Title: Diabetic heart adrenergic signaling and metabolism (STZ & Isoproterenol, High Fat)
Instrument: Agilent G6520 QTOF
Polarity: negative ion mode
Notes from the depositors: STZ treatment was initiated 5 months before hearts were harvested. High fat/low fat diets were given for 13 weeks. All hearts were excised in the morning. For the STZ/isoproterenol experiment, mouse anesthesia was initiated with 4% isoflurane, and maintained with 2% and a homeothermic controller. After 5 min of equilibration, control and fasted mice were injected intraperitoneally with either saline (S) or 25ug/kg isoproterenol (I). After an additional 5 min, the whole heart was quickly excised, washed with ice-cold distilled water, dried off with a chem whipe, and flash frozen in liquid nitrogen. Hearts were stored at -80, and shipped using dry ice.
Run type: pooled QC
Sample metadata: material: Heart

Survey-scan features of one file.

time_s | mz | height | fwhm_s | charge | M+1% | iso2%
140 | 658.543 | 1.2e4 | 5 | - | - | -
140 | 709.923 | 5.4e3 | 16 | 1 | 18 | 34
141 | 441.119 | 2.9e4 | 10 | 1 | 31 | 45
141 | 119.031 | 1.8e4 | 27 | 1 | 8 | -
141 | 642.539 | 7.2e3 | 10 | 1 | 48 | 36
141 | 640.527 | 6.1e3 | 9 | - | - | -
141 | 641.536 | 4.8e3 | 9 | - | - | -
142 | 211.072 | 5.1e3 | 8 | 1 | 22 | -
143 | 313.088 | 3.5e4 | 4 | 1 | 16 | 39
143 | 277.112 | 1.4e4 | 6 | 1 | 12 | -
143 | 355.099 | 5.6e3 | 7 | - | - | -
143 | 514.289 | 4.8e3 | 9 | - | - | -
144 | 1097.613 | 7.9e3 | 7 | - | - | -
144 | 1169.612 | 7.8e3 | 4 | - | - | -
144 | 1171.612 | 5.5e3 | 4 | 1 | 60 | -
145 | 626.329 | 3.8e5 | 5 | 1 | 35 | 29
145 | 552.295 | 6.2e4 | 6 | 1 | 33 | -
145 | 481.223 | 2.9e4 | 6 | 1 | 29 | -
145 | 121.036 | 2.5e4 | 5 | 1 | 9 | -
145 | 598.299 | 1.7e4 | 5 | 1 | 35 | 21
145 | 528.292 | 1.7e4 | 7 | 1 | 30 | -
145 | 566.311 | 1.3e4 | 3 | 1 | 35 | -
145 | 327.222 | 1.0e4 | 7 | 1 | 23 | -
145 | 457.222 | 8.7e3 | 7 | 1 | 27 | -
145 | 513.211 | 8.4e3 | 6 | - | - | -
145 | 483.236 | 7.1e3 | 6 | 1 | 43 | -
145 | 303.223 | 6.5e3 | 6 | - | - | -
145 | 1125.641 | 6.1e3 | 8 | 1 | 57 | 45
145 | 1122.643 | 5.9e3 | 5 | - | - | -
146 | 578.327 | 1.5e5 | 6 | 1 | 30 | -
146 | 580.338 | 1.2e5 | 6 | 1 | 30 | -
146 | 504.294 | 2.3e4 | 8 | 1 | 31 | -
146 | 433.223 | 1.9e4 | 8 | 1 | 28 | -
146 | 255.224 | 1.8e4 | 10 | - | - | -
146 | 506.309 | 1.7e4 | 7 | 1 | 38 | -
146 | 538.334 | 1.3e4 | 6 | 1 | 35 | -
146 | 297.233 | 1.0e4 | 6 | - | - | -
146 | 295.217 | 8.0e3 | 7 | 1 | 19 | -
146 | 976.543 | 7.1e3 | 7 | 1 | 59 | 38
146 | 459.237 | 6.6e3 | 11 | - | - | -
146 | 1149.675 | 6.0e3 | 5 | 1 | 62 | 28
146 | 1004.572 | 5.9e3 | 7 | 1 | 53 | 31
146 | 793.532 | 5.5e3 | 29 | - | - | -
146 | 542.309 | 5.1e3 | 4 | 1 | 31 | -
147 | 554.329 | 4.0e5 | 7 | 1 | 27 | -
147 | 480.295 | 6.6e4 | 8 | 1 | 29 | 6
147 | 435.238 | 2.6e4 | 9 | 1 | 27 | -
147 | 568.343 | 1.1e4 | 6 | 1 | 29 | -
147 | 540.322 | 8.4e3 | 7 | - | - | -
148 | 582.360 | 3.3e5 | 8 | 1 | 30 | -
148 | 556.311 | 1.1e5 | 8 | 1 | 27 | 73
148 | 530.286 | 8.5e4 | 12 | 1 | 29 | 35
148 | 409.223 | 5.2e4 | 8 | 1 | 22 | 4
148 | 508.325 | 5.0e4 | 9 | 1 | 28 | 6
148 | 494.310 | 1.3e4 | 8 | - | - | -
148 | 1077.670 | 9.2e3 | 7 | 1 | 57 | 43
148 | 464.278 | 7.5e3 | 9 | 1 | 28 | 14
148 | 904.542 | 6.6e3 | 8 | 1 | 53 | 25
148 | 152.989 | 6.4e3 | 9 | - | - | -
148 | 946.589 | 5.4e3 | 7 | 1 | 50 | 18
148 | 180.012 | 5.0e3 | 9 | - | - | -
149 | 584.345 | 8.7e4 | 8 | 1 | 27 | 7
149 | 437.254 | 5.1e4 | 9 | 1 | 24 | 5
149 | 463.269 | 1.2e4 | 10 | - | - | -
149 | 932.573 | 1.1e4 | 7 | 1 | 51 | 17
149 | 522.340 | 1.0e4 | 8 | 1 | 32 | -
149 | 1053.635 | 8.3e3 | 8 | 1 | 57 | 50
149 | 960.601 | 6.3e3 | 7 | 1 | 53 | 18
150 | 560.315 | 2.8e4 | 12 | 1 | 28 | 7
150 | 618.323 | 5.3e3 | 6 | - | - | -
150 | 1081.664 | 4.8e3 | 7 | 1 | 57 | 52
152 | 111.015 | 2.5e4 | 15 | - | - | -
159 | 498.916 | 8.3e3 | 6 | 1 | 10 | -
165 | 489.262 | 8.7e3 | 10 | 1 | 36 | -
167 | 302.056 | 5.6e3 | 35 | - | - | -
168 | 279.029 | 4.7e4 | 25 | 1 | 13 | 36
169 | 243.053 | 3.0e4 | 28 | 1 | 11 | 3
173 | 582.220 | 2.3e4 | 14 | 1 | 31 | 43
174 | 473.268 | 1.1e4 | 7 | 1 | 31 | -
174 | 1071.517 | 7.0e3 | 11 | 1 | 67 | 41
174 | 546.244 | 6.1e3 | 13 | 1 | 33 | -
175 | 1049.535 | 2.7e4 | 9 | 1 | 59 | 34
175 | 327.222 | 2.6e4 | 13 | 1 | 25 | -
176 | 524.264 | 8.0e5 | 12 | 1 | 30 | 12
176 | 528.289 | 8.5e3 | 13 | 1 | 22 | -
177 | 421.214 | 6.2e5 | 8 | 1 | 22 | 7
178 | 121.025 | 8.0e3 | 9 | 1 | 10 | -
178 | 1025.534 | 7.9e3 | 10 | 1 | 61 | 42
178 | 321.199 | 5.5e3 | 8 | 1 | 23 | -
179 | 500.263 | 1.2e5 | 12 | 1 | 26 | 9
179 | 303.222 | 6.3e3 | 13 | 1 | 21 | -
179 | 207.061 | 5.5e3 | 90 | - | - | -
180 | 460.269 | 9.4e3 | 12 | 1 | 31 | -
181 | 462.285 | 4.4e4 | 13 | 1 | 29 | -
181 | 865.477 | 1.1e4 | 9 | 1 | 57 | -
181 | 307.185 | 8.0e3 | 8 | 1 | 15 | -
181 | 337.194 | 6.7e3 | 8 | - | - | -
181 | 381.224 | 5.3e3 | 9 | 1 | 24 | -
182 | 368.965 | 3.2e4 | 8 | 1 | 10 | -
183 | 476.264 | 6.3e4 | 12 | 1 | 28 | -
183 | 841.478 | 5.0e3 | 10 | 1 | 51 | -
184 | 478.279 | 1.0e5 | 13 | 1 | 28 | -
184 | 436.270 | 6.3e4 | 13 | 1 | 23 | 5
185 | 293.169 | 3.6e4 | 8 | 1 | 16 | 6
185 | 867.491 | 6.0e3 | 13 | 1 | 51 | -
185 | 536.234 | 5.0e3 | 14 | 1 | 44 | -
186 | 465.292 | 6.0e4 | 9 | 1 | 33 | 12
187 | 452.264 | 8.7e4 | 15 | 1 | 25 | 5
187 | 283.254 | 1.2e4 | 29 | - | - | -
187 | 405.143 | 6.9e3 | 69 | - | - | -
188 | 309.164 | 9.4e3 | 8 | - | - | -
188 | 279.153 | 7.5e3 | 9 | 1 | 19 | -
188 | 353.192 | 7.3e3 | 10 | 1 | 25 | -
189 | 480.295 | 2.2e5 | 17 | 1 | 25 | 5
189 | 817.479 | 2.7e4 | 11 | 1 | 51 | -
189 | 538.250 | 1.0e4 | 18 | 1 | 30 | -
190 | 464.300 | 3.4e4 | 18 | - | - | -
190 | 134.042 | 1.5e4 | 47 | 1 | 11 | -
190 | 349.194 | 7.8e3 | 9 | 1 | 26 | 10
191 | 979.990 | 1.4e5 | 90 | 1 | 22 | -
192 | 339.189 | 4.4e4 | 11 | 1 | 21 | 7
192 | 540.252 | 5.2e3 | 19 | 1 | 32 | 15
193 | 265.138 | 6.4e4 | 8 | 1 | 15 | 7
193 | 287.151 | 5.6e3 | 37 | - | - | -
195 | 793.494 | 8.9e3 | 13 | 1 | 51 | -
196 | 207.131 | 1.1e4 | 11 | 1 | 14 | -
197 | 325.174 | 2.0e5 | 10 | 1 | 20 | 7
197 | 239.059 | 6.7e3 | 7 | 1 | 13 | -
201 | 183.005 | 8.4e3 | 16 | 1 | 20 | 7
202 | 311.158 | 2.1e5 | 11 | 1 | 20 | 7
203 | 769.480 | 3.4e4 | 17 | 1 | 48 | -
203 | 604.443 | 6.2e3 | 17 | 1 | 41 | 15
204 | 819.494 | 1.2e4 | 24 | 1 | 57 | -
206 | 390.255 | 2.3e4 | 11 | 1 | 23 | 9
207 | 407.282 | 9.9e3 | 12 | 1 | 31 | -
208 | 297.143 | 7.8e4 | 11 | 1 | 18 | 7
208 | 388.239 | 1.3e4 | 13 | 1 | 24 | -
210 | 795.497 | 5.9e3 | 23 | 1 | 58 | -
210 | 275.158 | 5.1e3 | 13 | 1 | 16 | -
210 | 242.069 | 4.8e3 | 39 | - | - | -
213 | 386.225 | 2.2e4 | 13 | 1 | 23 | -
213 | 362.225 | 1.1e4 | 12 | - | - | -
213 | 618.458 | 4.8e3 | 20 | 1 | 47 | 18
215 | 157.030 | 6.8e3 | 28 | 1 | 7 | -
219 | 355.253 | 7.0e4 | 12 | 1 | 27 | -
219 | 357.268 | 5.2e4 | 13 | 1 | 26 | -
220 | 359.282 | 1.5e4 | 13 | 1 | 25 | -
224 | 333.267 | 6.2e4 | 15 | 1 | 23 | -
225 | 327.222 | 3.7e6 | 16 | 1 | 24 | -
225 | 363.199 | 2.6e4 | 19 | 1 | 27 | -
225 | 771.495 | 2.0e4 | 33 | 1 | 48 | -
225 | 365.204 | 1.4e4 | 19 | - | - | -
226 | 331.253 | 5.5e5 | 16 | 1 | 22 | -
226 | 130.082 | 1.2e5 | 37 | - | - | -
226 | 507.281 | 4.0e4 | 16 | 1 | 34 | -
226 | 367.218 | 4.8e3 | 21 | 1 | 33 | 28
227 | 329.238 | 1.5e6 | 17 | 1 | 24 | -
227 | 285.248 | 7.5e3 | 11 | - | - | -
227 | 325.205 | 7.5e3 | 16 | - | - | -
227 | 310.140 | 6.2e3 | 37 | - | - | -
227 | 385.182 | 5.7e3 | 12 | - | - | -
228 | 335.284 | 1.6e4 | 18 | 1 | 24 | -
228 | 509.295 | 1.3e4 | 17 | 1 | 31 | -
229 | 1156.763 | 1.0e4 | 14 | 1 | 77 | -
231 | 131.085 | 8.6e3 | 37 | - | - | -
231 | 317.235 | 5.1e3 | 15 | 1 | 28 | -
232 | 888.551 | 2.8e4 | 40 | 1 | 56 | 47
235 | 303.223 | 2.0e6 | 16 | 1 | 23 | -
235 | 305.238 | 6.0e5 | 17 | 1 | 20 | -
235 | 309.270 | 4.8e5 | 17 | 1 | 21 | -
235 | 307.254 | 3.2e5 | 17 | 1 | 21 | -
235 | 864.509 | 4.3e4 | 40 | 1 | 54 | 47
235 | 483.282 | 2.0e4 | 17 | 1 | 31 | -
235 | 315.221 | 9.4e3 | 16 | 1 | 28 | -
235 | 323.284 | 7.3e3 | 18 | 1 | 26 | -
235 | 199.000 | 6.3e3 | 13 | - | - | -
235 | 485.295 | 4.9e3 | 19 | 1 | 30 | -
236 | 259.234 | 5.0e3 | 18 | 1 | 26 | -
237 | 1132.764 | 9.8e3 | 14 | 1 | 74 | 54
238 | 337.300 | 5.5e4 | 17 | 1 | 24 | -
238 | 295.254 | 3.7e4 | 18 | 1 | 24 | -
238 | 293.238 | 8.5e3 | 16 | 1 | 32 | -
239 | 339.197 | 8.7e3 | 17 | 1 | 25 | -
239 | 777.487 | 5.5e3 | 25 | 1 | 62 | -
240 | 301.208 | 1.8e5 | 17 | 1 | 22 | -
240 | 769.481 | 1.6e4 | 30 | 1 | 51 | -
240 | 814.514 | 7.0e3 | 46 | - | - | -
240 | 743.462 | 4.8e3 | 27 | 1 | 55 | -
241 | 297.269 | 1.9e4 | 15 | - | - | -
242 | 311.284 | 3.8e4 | 22 | 1 | 22 | -
242 | 377.223 | 7.4e3 | 19 | 1 | 28 | -
243 | 281.239 | 6.4e6 | 18 | 1 | 21 | -
244 | 283.255 | 1.5e6 | 18 | 1 | 20 | 2
244 | 1110.779 | 3.6e4 | 17 | 1 | 58 | -
244 | 89.021 | 8.8e3 | 40 | - | - | -
244 | 463.311 | 5.0e3 | 17 | - | - | -
245 | 461.298 | 2.1e4 | 18 | 1 | 28 | -
246 | 793.502 | 1.5e4 | 20 | - | - | -
246 | 583.453 | 7.6e3 | 14 | 1 | 41 | -
246 | 794.493 | 7.4e3 | 17 | - | - | -
247 | 215.025 | 6.7e4 | 73 | 1 | 9 | 36
247 | 367.094 | 2.7e4 | 75 | 1 | 17 | -
247 | 315.201 | 6.1e3 | 8 | - | - | -
248 | 279.225 | 1.1e7 | 17 | 1 | 23 | -
248 | 790.518 | 2.5e5 | 40 | 1 | 48 | 13
248 | 1108.767 | 4.7e4 | 15 | 1 | 73 | -
248 | 459.283 | 4.4e4 | 14 | 1 | 27 | -
248 | 179.049 | 3.9e4 | 28 | 1 | 9 | -
248 | 581.439 | 8.5e3 | 12 | 1 | 39 | -
248 | 366.098 | 6.8e3 | 74 | - | - | -
248 | 795.498 | 6.0e3 | 22 | - | - | -
248 | 361.225 | 4.8e3 | 16 | 1 | 28 | -
249 | 269.240 | 7.5e4 | 15 | 1 | 19 | -
249 | 375.211 | 8.1e3 | 16 | 1 | 30 | -
249 | 766.518 | 6.3e3 | 20 | - | - | -
250 | 267.224 | 5.5e4 | 13 | 1 | 20 | -
250 | 181.064 | 7.6e3 | 76 | - | - | -
250 | 325.300 | 5.7e3 | 18 | 1 | 29 | -
251 | 277.209 | 8.1e5 | 12 | 1 | 20 | -
252 | 1084.767 | 1.8e4 | 10 | 1 | 67 | 33
252 | 435.284 | 8.9e3 | 10 | 1 | 27 | -
253 | 255.225 | 5.1e6 | 10 | 1 | 18 | 2
253 | 275.193 | 1.6e4 | 11 | 1 | 22 | -
253 | 351.210 | 9.3e3 | 10 | 1 | 24 | -
254 | 297.235 | 2.0e4 | 8 | 1 | 22 | -
254 | 1176.207 | 1.2e4 | 10 | 1 | 39 | 13
254 | 265.209 | 1.0e4 | 10 | 1 | 21 | -
255 | 253.209 | 8.2e5 | 10 | 1 | 18 | -
255 | 945.609 | 4.9e3 | 30 | 1 | 61 | 25
256 | 172.985 | 1.2e4 | 8 | - | - | -
257 | 241.209 | 8.9e4 | 10 | 1 | 16 | 2
257 | 296.126 | 1.9e4 | 32 | - | - | -
257 | 365.331 | 1.4e4 | 21 | 1 | 30 | -
257 | 321.035 | 1.1e4 | 9 | 1 | 18 | 7
258 | 251.193 | 1.8e5 | 10 | 1 | 17 | -
258 | 295.219 | 3.0e4 | 11 | 1 | 24 | -
258 | 343.217 | 1.6e4 | 17 | 1 | 26 | -
258 | 345.233 | 5.6e3 | 20 | 1 | 26 | -
259 | 249.178 | 2.8e4 | 12 | 1 | 21 | -
259 | 239.193 | 1.0e4 | 11 | 1 | 18 | -
259 | 113.020 | 9.5e3 | 71 | 1 | 9 | -
260 | 555.258 | 8.0e3 | 16 | 1 | 35 | -
261 | 247.162 | 4.8e3 | 13 | - | - | -
262 | 773.512 | 6.4e3 | 25 | - | - | -
262 | 59.012 | 5.6e3 | 56 | - | - | -
263 | 227.194 | 3.2e5 | 13 | 1 | 15 | 2
263 | 339.317 | 1.2e4 | 26 | 1 | 29 | -
266 | 116.067 | 5.3e5 | 34 | 1 | 6 | 1
266 | 745.483 | 8.5e4 | 21 | 1 | 44 | 13
266 | 225.178 | 7.6e4 | 14 | 1 | 15 | -
266 | 319.218 | 2.5e4 | 14 | 1 | 23 | -
266 | 509.274 | 2.0e4 | 19 | - | - | -
266 | 293.203 | 1.1e4 | 23 | - | - | -
266 | 511.289 | 8.0e3 | 19 | 1 | 27 | 8
266 | 166.023 | 7.8e3 | 38 | - | - | -
267 | 269.205 | 1.3e4 | 11 | 1 | 18 | -
268 | 237.178 | 1.8e4 | 13 | 1 | 18 | -
269 | 188.980 | 1.6e4 | 9 | - | - | -
269 | 959.599 | 5.7e3 | 22 | 1 | 62 | -
269 | 317.203 | 5.1e3 | 18 | 1 | 24 | -
270 | 510.278 | 6.4e3 | 17 | - | - | -
271 | 310.117 | 1.9e4 | 16 | 1 | 17 | -
271 | 267.189 | 1.9e4 | 15 | 1 | 20 | -
271 | 405.144 | 1.0e4 | 38 | 1 | 34 | -
272 | 223.163 | 4.3e4 | 15 | 1 | 17 | -
273 | 213.178 | 1.3e4 | 15 | 1 | 16 | -
274 | 507.259 | 2.1e4 | 19 | 1 | 27 | -
275 | 130.057 | 5.4e4 | 78 | - | - | -
277 | 299.248 | 6.4e3 | 18 | - | - | -
279 | 483.260 | 2.1e4 | 20 | 1 | 25 | 7
280 | 243.188 | 7.6e3 | 17 | 1 | 18 | -
284 | 297.234 | 1.2e4 | 21 | 1 | 23 | -
285 | 199.163 | 4.1e4 | 16 | 1 | 14 | -
285 | 309.168 | 6.6e3 | 16 | - | - | -
286 | 241.174 | 1.8e4 | 17 | 1 | 20 | -
288 | 135.026 | 1.0e5 | 28 | 1 | 8 | -
289 | 164.065 | 3.7e4 | 27 | - | - | -
289 | 197.148 | 9.4e3 | 17 | 1 | 15 | -
293 | 239.157 | 2.8e4 | 16 | 1 | 16 | -
294 | 203.075 | 1.4e4 | 22 | - | - | -
294 | 816.512 | 8.3e3 | 42 | 1 | 51 | -
297 | 911.601 | 6.8e3 | 39 | - | - | -
299 | 364.220 | 6.4e3 | 58 | - | - | -
300 | 293.168 | 1.3e4 | 20 | - | - | -
301 | 185.148 | 5.4e3 | 19 | - | - | -
302 | 188.014 | 1.1e4 | 81 | - | - | -
302 | 821.514 | 5.5e3 | 32 | - | - | -
303 | 125.013 | 9.1e3 | 38 | 1 | 10 | -
304 | 282.075 | 5.8e3 | 35 | - | - | -
305 | 88.037 | 5.9e4 | 74 | - | - | -
306 | 283.104 | 4.0e4 | 68 | - | - | -
306 | 112.047 | 1.0e4 | 70 | - | - | -
309 | 215.157 | 7.8e3 | 23 | - | - | -
311 | 978.953 | 9.7e3 | 11 | - | - | -
311 | 284.107 | 5.4e3 | 66 | - | - | -
312 | 299.078 | 6.0e3 | 63 | - | - | -
317 | 213.142 | 1.4e4 | 19 | 1 | 18 | -
317 | 148.038 | 9.8e3 | 38 | 1 | 10 | -
318 | 171.132 | 1.7e4 | 19 | 1 | 11 | -
321 | 472.165 | 9.9e3 | 58 | - | - | -
326 | 367.347 | 6.6e3 | 35 | - | - | -
327 | 935.600 | 3.4e4 | 46 | 1 | 59 | 21
329 | 209.087 | 1.1e4 | 25 | - | - | -
331 | 747.498 | 8.6e4 | 66 | 1 | 45 | 13
332 | 535.139 | 4.9e3 | 30 | - | - | -
333 | 303.040 | 1.7e4 | 40 | - | - | -
333 | 420.112 | 1.3e4 | 33 | 1 | 22 | -
334 | 267.065 | 3.5e5 | 40 | 1 | 12 | -
337 | 305.039 | 6.2e3 | 41 | - | - | -
338 | 1072.607 | 9.7e3 | 40 | 1 | 68 | 28
338 | 153.049 | 7.1e3 | 19 | 1 | 13 | -
338 | 269.070 | 6.8e3 | 38 | - | - | -
340 | 291.158 | 1.2e4 | 35 | - | - | -
340 | 325.022 | 1.0e4 | 46 | - | - | -
340 | 152.038 | 6.1e3 | 103 | - | - | -
341 | 227.121 | 1.4e4 | 21 | - | - | -
343 | 157.117 | 6.0e4 | 20 | 1 | 11 | 1
343 | 114.051 | 1.2e4 | 47 | - | - | -
345 | 428.166 | 1.4e4 | 31 | - | - | -
353 | 179.049 | 1.7e4 | 76 | 1 | 9 | -
355 | 221.074 | 7.7e3 | 23 | - | - | -
359 | 864.553 | 8.5e4 | 55 | 1 | 54 | -
360 | 187.127 | 9.8e3 | 27 | - | - | -
361 | 836.522 | 6.7e3 | 50 | - | - | -
363 | 866.540 | 4.4e4 | 54 | - | - | -
364 | 220.111 | 7.1e3 | 58 | - | - | -
365 | 841.522 | 2.3e4 | 114 | - | - | -
367 | 146.076 | 2.2e4 | 65 | - | - | -
369 | 840.518 | 4.5e4 | 112 | - | - | -
369 | 867.539 | 1.9e4 | 55 | 1 | 37 | -
369 | 890.566 | 6.4e3 | 54 | 1 | 51 | -
369 | 196.067 | 6.3e3 | 60 | - | - | -
369 | 59.012 | 5.7e3 | 82 | - | - | -
370 | 773.512 | 2.2e4 | 60 | - | - | -
371 | 774.521 | 2.4e4 | 178 | - | - | -
372 | 893.573 | 5.3e3 | 37 | - | - | -
378 | 143.102 | 6.8e3 | 21 | 1 | 12 | -
392 | 883.510 | 1.4e4 | 52 | 1 | 55 | -
396 | 857.495 | 1.0e4 | 51 | 1 | 51 | -
398 | 377.074 | 1.6e4 | 127 | - | - | -
399 | 379.075 | 7.0e3 | 126 | - | - | -
408 | 848.557 | 9.0e3 | 56 | 1 | 54 | -
408 | 787.489 | 1.5e4 | 54 | - | - | -
411 | 766.518 | 1.4e4 | 216 | 1 | 51 | -
411 | 824.514 | 6.8e3 | 50 | - | - | -
411 | 869.558 | 4.8e3 | 63 | - | - | -
413 | 842.525 | 2.1e4 | 166 | 1 | 52 | -
414 | 786.485 | 3.1e4 | 54 | - | - | -
415 | 788.504 | 5.3e3 | 94 | - | - | -
418 | 859.509 | 7.4e3 | 68 | - | - | -
418 | 850.553 | 6.7e3 | 88 | - | - | -
424 | 180.059 | 2.8e4 | 51 | - | - | -
429 | 643.270 | 4.9e3 | 37 | 1 | 40 | -
431 | 833.495 | 4.9e3 | 70 | - | - | -
433 | 209.999 | 7.2e3 | 20 | 1 | 8 | 8
441 | 619.271 | 6.4e4 | 27 | 1 | 33 | 13
443 | 599.303 | 2.6e4 | 23 | 1 | 33 | -
444 | 159.096 | 6.2e3 | 18 | 1 | 16 | -
446 | 817.543 | 1.4e4 | 93 | - | - | -
451 | 182.006 | 4.0e4 | 16 | 1 | 6 | -
452 | 149.981 | 6.0e3 | 15 | - | - | -
453 | 792.512 | 1.9e4 | 68 | - | - | -
453 | 794.511 | 8.3e3 | 61 | 1 | 41 | -
454 | 816.541 | 2.8e4 | 91 | - | - | -
457 | 595.272 | 1.2e4 | 24 | 1 | 34 | -
461 | 818.532 | 2.3e4 | 74 | - | - | -
461 | 793.515 | 9.0e3 | 65 | - | - | -
461 | 844.541 | 7.4e3 | 104 | - | - | -
461 | 820.531 | 5.3e3 | 75 | 1 | 38 | -
464 | 819.533 | 1.1e4 | 75 | - | - | -
471 | 207.062 | 5.6e3 | 260 | - | - | -
472 | 775.525 | 1.1e4 | 184 | - | - | -
474 | 770.493 | 7.1e3 | 47 | 1 | 53 | -
475 | 115.072 | 4.9e3 | 13 | - | - | -
476 | 175.036 | 9.2e3 | 262 | - | - | -
485 | 909.527 | 1.9e4 | 56 | - | - | -
487 | 131.066 | 1.7e4 | 14 | 1 | 8 | -
489 | 910.530 | 1.0e4 | 56 | - | - | -
489 | 536.490 | 1.0e4 | 40 | - | - | -
491 | 574.465 | 6.6e3 | 38 | - | - | -
492 | 572.466 | 1.7e4 | 36 | - | - | -
492 | 514.270 | 4.9e3 | 15 | - | - | -
493 | 181.959 | 7.4e3 | 18 | - | - | -
497 | 242.168 | 2.2e4 | 15 | 1 | 17 | 2
498 | 573.469 | 7.3e3 | 34 | - | - | -
500 | 417.988 | 9.1e3 | 21 | - | - | -
502 | 881.547 | 8.5e3 | 33 | - | - | -
503 | 286.969 | 5.7e3 | 29 | - | - | -
524 | 1187.105 | 5.3e3 | 28 | - | - | -
525 | 1186.604 | 7.6e3 | 26 | - | - | -
527 | 117.051 | 1.4e4 | 10 | - | - | -
528 | 624.049 | 4.9e4 | 35 | - | - | -
528 | 501.035 | 3.0e4 | 38 | - | - | -
528 | 127.002 | 6.4e3 | 39 | - | - | -
528 | 1061.592 | 5.9e3 | 27 | 1 | 106 | -
528 | 1188.103 | 5.1e3 | 28 | 2 | 104 | -
528 | 1125.597 | 5.1e3 | 28 | 2 | 187 | -
529 | 749.061 | 1.1e5 | 35 | 1 | 22 | 31
529 | 874.073 | 9.9e4 | 33 | 1 | 25 | 37
529 | 374.026 | 2.1e4 | 38 | - | - | -
